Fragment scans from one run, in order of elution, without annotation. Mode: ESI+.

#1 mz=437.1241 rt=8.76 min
strong (>30%): 391.179 392.169
medium (5-30%): 207.102 263.156 267.085 268.040 303.027 304.011 350.064 361.141 375.016 393.089 403.160 408.146 417.092 417.289 419.193 420.272

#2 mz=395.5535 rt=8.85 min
strong (>30%): 225.096 243.131 377.151
medium (5-30%): 187.122 199.097 226.097 239.131 244.119 253.103 301.190 317.163 319.110 331.200 337.128 349.145 359.172 360.172 378.140

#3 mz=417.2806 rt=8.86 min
strong (>30%): 373.161 375.206
medium (5-30%): 229.141 266.089 359.156 374.161 380.175 397.181 398.147 399.160 401.141
weak (<5%): 267.023 340.070 362.197 381.142 400.118

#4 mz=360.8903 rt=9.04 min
strong (>30%): 275.104
medium (5-30%): 201.088 239.139 247.128 276.120 315.197 317.143 319.183 333.169 343.153 344.225
weak (<5%): 173.081 253.150 260.097 299.180 301.201 303.146 305.145

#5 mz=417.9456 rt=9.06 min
strong (>30%): 184.035 197.052 267.096 268.075 269.081 375.169
medium (5-30%): 211.087 361.139 373.170 374.177 399.108
weak (<5%): 212.049

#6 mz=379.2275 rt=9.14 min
strong (>30%): 293.108 361.193
medium (5-30%): 275.113 276.128 287.204 294.140 305.134 319.145 320.163 331.182 333.166 334.208 337.198 343.183 344.196 351.188 359.170 362.174

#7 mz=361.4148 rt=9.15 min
strong (>30%): 275.068 343.181
medium (5-30%): 201.070 247.119 276.108 287.078 301.140 315.187 319.170 333.182 334.160 344.174
weak (<5%): 173.028 197.120 277.073 291.069 303.071 316.127

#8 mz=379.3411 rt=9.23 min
strong (>30%): 293.127 361.171
medium (5-30%): 275.116 276.145 287.141 294.138 305.132 319.215 331.208 333.149 334.150 337.176 343.145 359.201 360.136 362.153
weak (<5%): 239.082 257.111

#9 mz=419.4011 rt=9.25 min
strong (>30%): 375.179 376.221
medium (5-30%): 184.116 267.100 268.097 269.126 373.198 401.248
weak (<5%): 151.968 335.164 374.159 377.240 399.242 403.220

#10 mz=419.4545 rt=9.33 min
strong (>30%): 184.049 267.141 268.116 269.118 375.195
medium (5-30%): 185.025 197.069 211.084 270.107 376.255
weak (<5%): 198.068 212.081 361.140 373.147

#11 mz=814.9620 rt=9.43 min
strong (>30%): 417.222 419.166
medium (5-30%): 418.190

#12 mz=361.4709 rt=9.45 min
strong (>30%): 275.073
medium (5-30%): 247.109 276.131 301.034 315.150 319.154 333.191 343.151 344.172
weak (<5%): 215.102 221.063 260.061 299.155 303.126 316.205 334.149 342.194 346.264

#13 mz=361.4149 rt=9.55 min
strong (>30%): 275.102
medium (5-30%): 239.132 247.113 276.092 291.133 301.144 303.158 305.141 315.196 319.123 333.227 343.173 344.187
weak (<5%): 201.087 215.108 221.132 325.112 346.141

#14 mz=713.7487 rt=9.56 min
strong (>30%): 393.189 696.350
medium (5-30%): 313.131 317.132 325.070 339.094 365.116 380.170 394.140 419.203 423.163 482.148 483.230 644.961 645.221 694.181 694.376 695.240

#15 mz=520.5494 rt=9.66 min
strong (>30%): 184.011 502.301
medium (5-30%): 185.053 503.318
weak (<5%): 504.295

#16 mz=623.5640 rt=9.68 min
strong (>30%): 369.110 423.164 477.259 495.209 551.153 569.175
medium (5-30%): 313.241 315.194 351.068 370.226 441.227 478.197 492.740 552.169 553.117 569.286 570.112 613.943

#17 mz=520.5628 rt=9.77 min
strong (>30%): 184.036 502.282
medium (5-30%): 265.032 297.066 503.321 504.309
weak (<5%): 184.976 365.119 501.285

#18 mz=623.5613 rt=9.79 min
strong (>30%): 369.130 423.178 477.173 495.186 551.172 552.223 569.224 604.236
medium (5-30%): 441.183 479.228 496.174 507.298 565.152 576.183 593.359 605.162 606.264 607.282

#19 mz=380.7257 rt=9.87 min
strong (>30%): 293.158 361.191
medium (5-30%): 239.117 265.129 267.196 275.096 287.124 294.151 305.137 319.215 320.238 333.129 335.206 343.152 362.194 363.157
weak (<5%): 321.184 337.258

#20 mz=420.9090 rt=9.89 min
strong (>30%): 293.062 361.161 375.200
medium (5-30%): 152.014 184.086 207.035 211.098 263.038 267.132 268.062 294.035 295.076 303.135 359.082 362.148 376.306 403.099 404.168

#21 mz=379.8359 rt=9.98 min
strong (>30%): 275.104 293.105 361.165
medium (5-30%): 227.162 229.178 235.146 239.109 265.138 276.084 287.108 319.218 321.148 333.185 335.177 343.118 360.142 362.187 363.174

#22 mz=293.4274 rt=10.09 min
strong (>30%): 137.059 165.078 275.176
medium (5-30%): 109.118 121.159 147.090 149.144 155.075 159.114 173.103 183.073 187.164 191.094 205.095 215.171 239.204 257.150 276.197

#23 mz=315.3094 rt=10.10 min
strong (>30%): 279.154 295.344 296.324 297.213
medium (5-30%): 144.928 160.959 173.046 187.116 205.053 224.241 224.991 229.019 241.062 245.166 255.130 272.084 273.121 277.245

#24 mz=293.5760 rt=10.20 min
strong (>30%): 136.981 165.097 275.162
medium (5-30%): 105.134 109.068 119.060 155.068 163.044 185.084 191.046 229.188 239.130 247.073 251.104 257.134 274.133 276.274 277.110

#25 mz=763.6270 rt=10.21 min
strong (>30%): 691.222 719.251 720.270
medium (5-30%): 423.184 441.174 465.220 491.128 495.192 519.204 545.198 563.168 617.242 665.256 692.258 721.227
weak (<5%): 546.072 635.281 744.237

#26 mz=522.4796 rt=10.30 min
strong (>30%): 184.043 504.329
medium (5-30%): 185.065 505.282

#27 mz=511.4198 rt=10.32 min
strong (>30%): 152.016 293.082 393.150
medium (5-30%): 180.021 181.084 235.082 294.065 295.148 337.080 347.138 349.164 391.136 394.164 407.202 451.068
weak (<5%): 277.079 309.083 493.389

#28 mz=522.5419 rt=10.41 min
strong (>30%): 184.030 504.292
medium (5-30%): 255.097 266.103 505.263 506.367
weak (<5%): 185.012 502.789 503.245

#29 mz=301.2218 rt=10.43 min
strong (>30%): 137.085 203.029 245.018 255.140 265.094 281.048 282.097 283.181
medium (5-30%): 119.022 216.241 225.149 226.054 227.193 241.186 254.215 260.053 263.156 284.182

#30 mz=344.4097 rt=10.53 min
strong (>30%): 102.097 120.110 300.272
medium (5-30%): 121.109 282.252 301.346 327.274
weak (<5%): 118.058 211.067 249.102 298.271 314.147 325.094 326.107 342.206

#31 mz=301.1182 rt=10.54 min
strong (>30%): 271.203 281.107 282.225 283.134
medium (5-30%): 114.116 117.057 120.990 143.991 159.176 200.993 211.015 227.167 229.159 239.100 244.927 253.075 253.251 273.209

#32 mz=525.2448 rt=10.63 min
strong (>30%): 152.045 293.077 407.161
medium (5-30%): 180.034 181.086 195.041 249.079 277.104 294.038 295.108 309.104 337.102 363.174 408.135 421.124
weak (<5%): 255.017 279.093 465.181

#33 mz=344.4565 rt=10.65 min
strong (>30%): 102.101 120.122 300.247 325.185
medium (5-30%): 137.068 186.235 233.160 239.061 240.149 241.179 259.137 267.241 269.278 285.112 299.078 301.291 303.102 327.156

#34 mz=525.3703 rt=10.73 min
strong (>30%): 152.045 293.086
medium (5-30%): 179.954 181.068 235.043 266.027 277.101 293.728 294.049 295.082 337.114 361.146 363.161 393.141 407.145 408.112 421.218 465.197

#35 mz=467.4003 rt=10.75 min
strong (>30%): 235.075 236.095 349.187
medium (5-30%): 137.083 151.055 195.040 208.040 219.103 221.054 237.082 279.086 305.155 347.181 350.158 363.242 407.232
weak (<5%): 255.025 289.194

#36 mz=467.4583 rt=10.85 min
strong (>30%): 235.096 236.094 349.189
medium (5-30%): 179.028 221.065 224.916 237.121 253.065 255.131 279.117 303.140 305.155 335.083 350.143 363.212
weak (<5%): 151.102 219.090 336.191

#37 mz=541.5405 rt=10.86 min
strong (>30%): 168.004 195.982 309.107 511.062 511.309 512.307
medium (5-30%): 175.055 310.067 310.872 395.037 409.078 423.164 437.239 483.305 522.395 523.240 524.337 525.427

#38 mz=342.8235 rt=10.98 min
strong (>30%): 135.036 149.173 203.116 215.154 219.094 227.139 229.073 235.076 241.095 245.094 255.152 273.051 287.138 297.068 323.184 325.179
medium (5-30%): 247.061 259.090

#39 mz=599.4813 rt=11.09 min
strong (>30%): 581.380 582.403
medium (5-30%): 353.138 354.131 383.287 555.305 562.221 571.477 580.333 583.326
weak (<5%): 336.249 343.139 384.281 405.172 415.196 511.472 580.021

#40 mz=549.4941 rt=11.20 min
strong (>30%): 236.057
medium (5-30%): 237.025 238.074 293.092 294.078 295.109 421.141 533.188
weak (<5%): 272.167 448.405 504.324 530.223 532.248

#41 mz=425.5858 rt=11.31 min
strong (>30%): 365.179
medium (5-30%): 281.100 324.332 366.165 407.234
weak (<5%): 309.102

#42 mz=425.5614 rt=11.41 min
strong (>30%): 365.160
medium (5-30%): 281.143 309.062 366.155 407.233
weak (<5%): 308.309 327.090 369.112 388.398 408.131

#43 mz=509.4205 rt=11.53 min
strong (>30%): 293.102 421.181
medium (5-30%): 294.079 295.091 361.194 422.168
weak (<5%): 449.210

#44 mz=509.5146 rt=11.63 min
strong (>30%): 293.079 421.195
medium (5-30%): 294.053 295.099 296.116 327.134 422.152 449.258
weak (<5%): 172.107 239.060 361.126 423.184 492.295

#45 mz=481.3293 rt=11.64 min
strong (>30%): 152.044 293.086 393.092 421.176
medium (5-30%): 180.021 181.056 207.034 235.020 283.151 293.843 294.092 295.095 353.256 355.182 361.173 394.107 422.200 465.317

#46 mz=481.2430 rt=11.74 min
strong (>30%): 152.018 293.109 294.059 295.088 379.111 421.184
medium (5-30%): 180.042 181.054 235.086 283.145 355.166 361.161 380.180 393.150 422.207 461.284 463.319 465.197

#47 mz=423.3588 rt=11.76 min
strong (>30%): 235.095 236.120
medium (5-30%): 137.045 177.095 179.024 221.080 237.066 303.163 335.146 349.151 350.192 363.150
weak (<5%): 151.019 208.113 295.112 305.118 336.082 365.106

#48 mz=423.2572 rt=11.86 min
strong (>30%): 179.018 235.105 236.087
medium (5-30%): 177.158 221.096 237.083 335.133 349.160 363.125 365.136 403.183 405.136
weak (<5%): 134.115 137.027 176.954 208.018 222.096 239.069

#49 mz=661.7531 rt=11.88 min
strong (>30%): 336.121 549.255 643.366
medium (5-30%): 295.180 332.105 337.136 354.120 367.180 385.199 449.170 543.281 544.319 550.186 616.312 625.451 627.279 642.281 654.296

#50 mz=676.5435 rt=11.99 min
strong (>30%): 336.145 350.165 549.257 563.270
medium (5-30%): 218.104 232.140 236.100 337.161 351.143 354.163 368.205 449.229 463.259 464.288 550.233 564.282 565.299
weak (<5%): 338.142

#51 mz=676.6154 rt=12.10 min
strong (>30%): 336.119 350.157 463.221 549.258 563.241
medium (5-30%): 218.054 232.071 255.101 337.093 351.192 354.132 368.181 449.186 481.219 564.319
weak (<5%): 338.183 482.492 551.291

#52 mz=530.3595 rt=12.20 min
strong (>30%): 281.174 323.201 511.237 512.242 513.205
medium (5-30%): 282.173 284.234 295.193 297.206 324.116 349.093 404.221 420.229 494.319 495.305 496.355 510.415 514.338

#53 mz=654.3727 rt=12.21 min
strong (>30%): 196.056 210.103 265.046 293.065 295.095 353.077 393.134 407.141 421.160 459.169 538.191 636.451
medium (5-30%): 214.070 347.127 408.205 634.176 635.255 637.265

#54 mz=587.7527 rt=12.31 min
strong (>30%): 293.064 317.166 423.165 527.287 528.306 569.235
medium (5-30%): 235.098 293.743 295.055 311.218 318.121 333.029 333.257 363.202 393.144 568.182 570.415 571.410

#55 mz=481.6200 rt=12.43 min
strong (>30%): 355.167 453.305
medium (5-30%): 356.180 383.240 462.219 463.322
weak (<5%): 144.064 239.141 342.709 353.220 407.254 409.090 421.191 432.211 435.239 464.393

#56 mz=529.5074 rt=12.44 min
strong (>30%): 236.091 333.166 363.207 363.726 365.206 469.282
medium (5-30%): 235.059 237.188 305.164 315.116 317.264 350.195 350.694 366.224 451.298 470.248 495.320 511.298

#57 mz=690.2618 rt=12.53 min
strong (>30%): 336.164 350.180 563.280 577.294
medium (5-30%): 218.093 232.091 337.132 351.149 354.112 368.180 434.335 463.271 464.237 477.279 564.282 578.328 688.318
weak (<5%): 571.409

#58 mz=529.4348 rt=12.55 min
strong (>30%): 179.058 236.100 333.181 365.180 469.304 510.301 511.262
medium (5-30%): 207.128 236.992 305.193 392.153 394.220 404.209 420.200 483.261 492.309 493.450 495.292

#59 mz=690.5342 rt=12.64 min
strong (>30%): 336.145 350.170 563.273 577.271 688.297
medium (5-30%): 232.093 337.148 351.170 354.167 368.174 410.202 463.244 464.285 477.240 549.430 564.299 578.329 671.344

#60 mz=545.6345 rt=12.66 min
strong (>30%): 511.139 526.293 527.367 528.236 529.174
medium (5-30%): 254.025 295.115 313.209 323.193 324.171 394.152 434.077 472.007 483.228 499.238 501.173 503.142 509.213

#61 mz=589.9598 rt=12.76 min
strong (>30%): 411.362 529.298
medium (5-30%): 293.107 335.193 423.241 429.361 530.303 553.407
weak (<5%): 295.115 363.169 424.212

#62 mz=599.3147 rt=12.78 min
strong (>30%): 344.334
medium (5-30%): 255.067 345.254 490.211 511.247 555.191 560.118 569.348 579.270 580.328 581.250 582.183
weak (<5%): 346.317 361.129 410.291 413.264 425.241 512.177

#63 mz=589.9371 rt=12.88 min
strong (>30%): 411.348 423.255 529.331 553.340
medium (5-30%): 181.076 235.142 266.088 293.050 294.075 295.071 311.138 335.163 405.228 429.324 511.357 530.304 554.391 570.292

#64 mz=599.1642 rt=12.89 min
strong (>30%): 344.369 555.220 581.319 582.175
medium (5-30%): 255.114 283.269 284.998 345.373 402.405 467.201 512.193 552.256 553.341 554.298 579.403 580.284 580.514 582.404

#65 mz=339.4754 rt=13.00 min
strong (>30%): 321.277
medium (5-30%): 185.158 199.186 213.127 223.186 227.144 241.175 255.170 269.230 283.234 303.292 304.292 322.343
weak (<5%): 143.136 153.106 177.079 195.126 209.168

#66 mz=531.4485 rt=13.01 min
strong (>30%): 236.097 335.219 365.200 471.323 472.320
medium (5-30%): 207.030 221.055 234.854 235.097 237.134 253.104 305.204 319.140 336.110 366.190 453.328 513.230
weak (<5%): 231.180

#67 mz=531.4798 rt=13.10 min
strong (>30%): 236.115 471.286
medium (5-30%): 179.005 207.077 221.080 235.099 237.054 305.181 317.184 318.233 335.174 365.191 472.304 513.201
weak (<5%): 319.147 366.162 453.395 454.307

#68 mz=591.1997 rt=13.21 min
strong (>30%): 293.120 337.202 423.195 531.310
medium (5-30%): 181.092 294.060 295.119 311.118 338.244 363.185 364.183 424.178 513.297 532.348
weak (<5%): 235.085 277.155 309.210 573.300

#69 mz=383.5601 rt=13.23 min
strong (>30%): 284.276 341.113
medium (5-30%): 216.998 253.143 269.332 321.307 336.075 339.135 342.060 342.222 342.916 360.900 361.860 362.205 364.288 364.787 365.146 366.165

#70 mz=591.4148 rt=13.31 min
strong (>30%): 293.083 363.153 423.190 531.258
medium (5-30%): 180.004 180.950 235.080 293.800 294.072 295.104 311.096 319.217 337.197 364.176 424.184 513.355 531.433 532.324

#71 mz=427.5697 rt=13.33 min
strong (>30%): 409.263
medium (5-30%): 229.084 285.155 309.201 310.296 315.103 324.310 340.197 341.114 365.212 366.194 380.166 381.238 383.225 391.210 408.247 408.988 410.188

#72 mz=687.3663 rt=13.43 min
strong (>30%): 523.351 543.355
medium (5-30%): 312.271 487.253 515.233 524.254 525.412 600.241 605.231 640.343 641.369 643.235 649.341 651.368 667.213 668.329 669.394 685.331

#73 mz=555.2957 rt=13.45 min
strong (>30%): 197.088 298.294 493.132 511.281 535.356 536.261 537.281 538.342 539.253
medium (5-30%): 287.112 371.157 475.342 483.224 509.327 512.147 518.468 519.316 538.995

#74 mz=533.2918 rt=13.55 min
strong (>30%): 235.074 236.087 337.227 365.185 473.303
medium (5-30%): 179.015 195.003 220.997 237.109 253.123 305.165 319.131 338.167 366.189 474.444 515.335 531.301
weak (<5%): 321.212

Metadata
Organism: Fungi
Mass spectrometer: amaZon X
Preparation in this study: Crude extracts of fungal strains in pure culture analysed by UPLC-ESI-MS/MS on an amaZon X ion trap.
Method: UPLC-ESI-MS/MS, amaZon X
Setting: root endosphere isolate
Material: crude extract of pure fungal culture
Data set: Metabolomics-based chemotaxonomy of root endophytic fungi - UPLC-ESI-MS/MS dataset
